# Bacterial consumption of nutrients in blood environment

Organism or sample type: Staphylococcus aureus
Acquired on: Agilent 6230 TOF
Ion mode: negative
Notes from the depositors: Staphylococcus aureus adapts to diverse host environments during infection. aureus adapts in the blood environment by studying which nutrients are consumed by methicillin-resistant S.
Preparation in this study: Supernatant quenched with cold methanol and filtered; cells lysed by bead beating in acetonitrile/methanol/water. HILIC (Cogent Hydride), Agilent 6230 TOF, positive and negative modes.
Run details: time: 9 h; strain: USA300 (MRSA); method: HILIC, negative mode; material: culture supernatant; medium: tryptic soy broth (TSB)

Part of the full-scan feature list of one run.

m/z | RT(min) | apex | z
237.984 | 0.75 | 8.8e5 | 1
188.987 | 0.75 | 2.9e5 | 1
217.016 | 0.75 | 1.8e5 | 1
203.001 | 0.75 | 1.8e5 | 1
112.936 | 0.75 | 1.4e5 | -
226.016 | 0.75 | 5.1e4 | -
187.006 | 0.77 | 7.4e5 | 1
305.068 | 0.79 | 2.0e5 | 1
269.978 | 0.79 | 7.5e4 | -
126.952 | 0.80 | 1.4e6 | 1
605.122 | 0.80 | 1.1e5 | 1
124.983 | 0.80 | 1.0e5 | -
1047.954 | 0.80 | 9.3e4 | 1
303.964 | 0.80 | 8.2e4 | -
170.942 | 0.80 | 5.0e4 | -
271.989 | 0.82 | 1.2e6 | 1
241.980 | 0.82 | 1.3e5 | -
110.973 | 0.82 | 5.9e4 | -
80.916 | 0.84 | 5.0e5 | -
227.974 | 0.84 | 3.6e5 | -
124.923 | 0.84 | 1.9e5 | -
228.982 | 0.84 | 5.6e4 | -
78.918 | 0.85 | 5.2e5 | -
126.921 | 0.85 | 1.9e5 | -
257.974 | 0.87 | 3.8e5 | 1
178.840 | 0.87 | 1.9e5 | 1
206.995 | 0.87 | 1.7e5 | 1
302.000 | 0.87 | 1.4e5 | 1
222.763 | 0.87 | 1.1e5 | -
485.281 | 0.87 | 9.8e4 | 1
224.761 | 0.87 | 8.7e4 | -
311.000 | 0.87 | 7.7e4 | -
173.008 | 1.02 | 7.2e6 | 1
129.018 | 1.02 | 4.7e5 | 1
85.029 | 1.02 | 2.3e5 | 1
174.838 | 1.02 | 1.7e5 | -
250.143 | 1.02 | 9.7e4 | -
209.807 | 1.02 | 5.7e4 | -
176.831 | 1.04 | 6.0e4 | 1
329.151 | 1.05 | 8.2e4 | -
199.806 | 1.07 | 9.3e4 | -
298.119 | 1.09 | 5.7e4 | -
200.092 | 1.10 | 1.7e5 | -
357.165 | 1.10 | 1.1e5 | -
335.136 | 1.10 | 5.5e4 | -
165.054 | 1.12 | 1.4e6 | 1
201.031 | 1.12 | 1.2e6 | 1
244.081 | 1.12 | 3.5e5 | -
258.097 | 1.12 | 2.1e5 | 1
535.109 | 1.12 | 1.5e5 | 1
343.150 | 1.12 | 1.1e5 | -
280.060 | 1.12 | 9.5e4 | -
270.090 | 1.12 | 8.5e4 | -
294.074 | 1.12 | 6.1e4 | -
230.098 | 1.12 | 5.8e4 | -
157.011 | 1.12 | 5.5e4 | -
565.120 | 1.14 | 1.7e5 | -
329.135 | 1.14 | 7.4e4 | -
362.022 | 1.14 | 6.9e4 | -
220.028 | 1.14 | 5.8e4 | -
167.047 | 1.15 | 1.3e6 | 1
131.070 | 1.15 | 1.2e6 | 1
373.124 | 1.15 | 2.2e5 | -
595.130 | 1.15 | 1.5e5 | -
268.093 | 1.15 | 9.0e4 | -
181.049 | 1.15 | 6.3e4 | -
217.028 | 1.15 | 6.1e4 | -
387.141 | 1.15 | 5.3e4 | -
315.119 | 1.17 | 2.0e6 | 1
145.013 | 1.17 | 6.2e5 | 1
175.024 | 1.17 | 5.0e5 | 1
237.984 | 1.17 | 3.7e5 | -
135.970 | 1.17 | 1.9e5 | -
272.069 | 1.17 | 1.8e5 | -
516.183 | 1.17 | 1.7e5 | 1
631.247 | 1.17 | 1.3e5 | 1
187.023 | 1.17 | 1.2e5 | -
189.004 | 1.17 | 1.1e5 | -
355.067 | 1.17 | 9.4e4 | -
138.970 | 1.17 | 7.6e4 | -
152.992 | 1.17 | 7.0e4 | -
481.151 | 1.17 | 6.1e4 | -
260.039 | 1.17 | 5.6e4 | -
103.003 | 1.19 | 2.8e6 | 1
117.019 | 1.19 | 1.6e6 | 1
59.014 | 1.19 | 5.0e5 | -
238.084 | 1.19 | 4.8e5 | 1
202.107 | 1.19 | 1.8e5 | -
238.986 | 1.19 | 1.1e5 | -
73.029 | 1.19 | 7.5e4 | -
87.008 | 1.19 | 7.0e4 | -
313.056 | 1.19 | 5.1e4 | -
161.045 | 1.20 | 1.3e5 | -
359.062 | 1.20 | 9.5e4 | -
191.019 | 1.22 | 2.0e7 | 1
405.028 | 1.22 | 2.1e5 | 1
111.008 | 1.22 | 1.5e5 | 1
389.072 | 1.22 | 5.8e4 | -
504.148 | 1.24 | 8.1e4 | 1
416.130 | 1.25 | 5.6e5 | 1
203.016 | 1.25 | 1.2e5 | -
347.144 | 1.25 | 5.7e4 | -
833.269 | 1.25 | 5.6e4 | 1
608.159 | 1.25 | 5.5e4 | 1
179.055 | 1.27 | 1.3e6 | 1
133.013 | 1.27 | 3.5e5 | 1
646.257 | 1.27 | 1.3e5 | 1
210.053 | 1.27 | 6.5e4 | -
207.003 | 1.27 | 5.9e4 | -
174.074 | 1.27 | 5.8e4 | -
89.024 | 1.29 | 6.4e6 | 1
125.000 | 1.29 | 3.9e6 | 1
135.029 | 1.29 | 7.5e5 | 1
133.048 | 1.29 | 4.9e5 | -
134.864 | 1.29 | 4.4e5 | -
132.867 | 1.29 | 4.1e5 | -
177.039 | 1.29 | 2.1e5 | -
136.862 | 1.29 | 1.5e5 | -
147.029 | 1.29 | 1.3e5 | -
185.041 | 1.29 | 7.1e4 | -
213.015 | 1.29 | 6.4e4 | -
196.037 | 1.29 | 5.7e4 | -
147.064 | 1.30 | 1.8e5 | 1
243.967 | 1.30 | 1.2e5 | 1
1108.044 | 1.30 | 1.2e5 | 1
187.041 | 1.32 | 3.3e6 | -
186.044 | 1.32 | 8.3e5 | -
119.034 | 1.32 | 5.6e5 | 1
188.048 | 1.32 | 3.0e5 | -
183.041 | 1.32 | 1.0e5 | -
189.046 | 1.32 | 6.7e4 | -
218.066 | 1.34 | 2.0e5 | 1
188.951 | 1.34 | 1.7e5 | -
248.076 | 1.37 | 1.0e5 | -
160.060 | 1.37 | 5.4e4 | -
774.329 | 1.39 | 5.6e4 | 1
433.087 | 1.49 | 5.3e4 | -
204.049 | 1.49 | 5.0e4 | -
646.257 | 1.50 | 2.3e5 | 1
215.065 | 1.50 | 1.2e5 | -
369.044 | 1.50 | 6.3e4 | -
176.054 | 1.50 | 5.6e4 | -
443.176 | 1.52 | 3.8e5 | 1
311.079 | 1.52 | 1.6e5 | 1
590.227 | 1.52 | 6.4e4 | -
541.159 | 1.52 | 5.5e4 | -
175.034 | 1.52 | 5.4e4 | -
504.150 | 1.52 | 5.0e4 | -
479.159 | 1.52 | 5.0e4 | -
483.246 | 1.54 | 1.5e6 | 1
277.095 | 1.54 | 9.0e5 | 1
355.064 | 1.54 | 7.7e5 | -
241.118 | 1.54 | 4.6e5 | 1
582.313 | 1.54 | 4.0e5 | -
376.163 | 1.54 | 2.0e5 | -
454.132 | 1.54 | 2.0e5 | -
271.990 | 1.54 | 1.7e5 | -
404.146 | 1.54 | 1.6e5 | 1
238.986 | 1.54 | 9.5e4 | -
550.224 | 1.54 | 9.3e4 | -
184.975 | 1.54 | 9.2e4 | -
377.157 | 1.54 | 9.1e4 | -
480.164 | 1.54 | 6.5e4 | -
420.143 | 1.54 | 5.7e4 | 1
257.077 | 1.55 | 7.3e6 | 1
128.034 | 1.55 | 5.4e6 | 1
370.161 | 1.55 | 2.7e6 | 1
112.936 | 1.55 | 1.6e6 | -
469.229 | 1.55 | 1.5e6 | 1
501.202 | 1.55 | 5.3e5 | -
223.045 | 1.55 | 3.7e5 | -
166.965 | 1.55 | 3.6e5 | -
339.094 | 1.55 | 3.3e5 | -
168.980 | 1.55 | 1.9e5 | -
114.933 | 1.55 | 1.6e5 | -
174.040 | 1.55 | 1.5e5 | -
144.029 | 1.55 | 1.0e5 | -
476.154 | 1.55 | 6.1e4 | -
356.146 | 1.57 | 2.9e6 | 1
164.011 | 1.57 | 2.7e6 | -
209.029 | 1.57 | 2.5e6 | 1
226.011 | 1.57 | 1.2e6 | -
487.186 | 1.57 | 9.9e5 | -
166.008 | 1.57 | 9.1e5 | -
388.118 | 1.57 | 5.8e5 | -
242.026 | 1.57 | 1.7e5 | -
275.088 | 1.57 | 1.7e5 | -
554.282 | 1.57 | 1.5e5 | -
586.255 | 1.57 | 7.8e4 | -
136.990 | 1.57 | 7.3e4 | -
473.157 | 1.57 | 6.8e4 | -
213.007 | 1.57 | 6.1e4 | -
441.199 | 1.57 | 5.7e4 | -
455.214 | 1.59 | 2.3e6 | 1
263.079 | 1.59 | 1.4e6 | 1
227.102 | 1.59 | 7.5e5 | 1
135.029 | 1.59 | 5.7e5 | -
499.204 | 1.59 | 3.7e5 | 1
357.052 | 1.59 | 2.4e5 | -
295.051 | 1.59 | 2.3e5 | 1
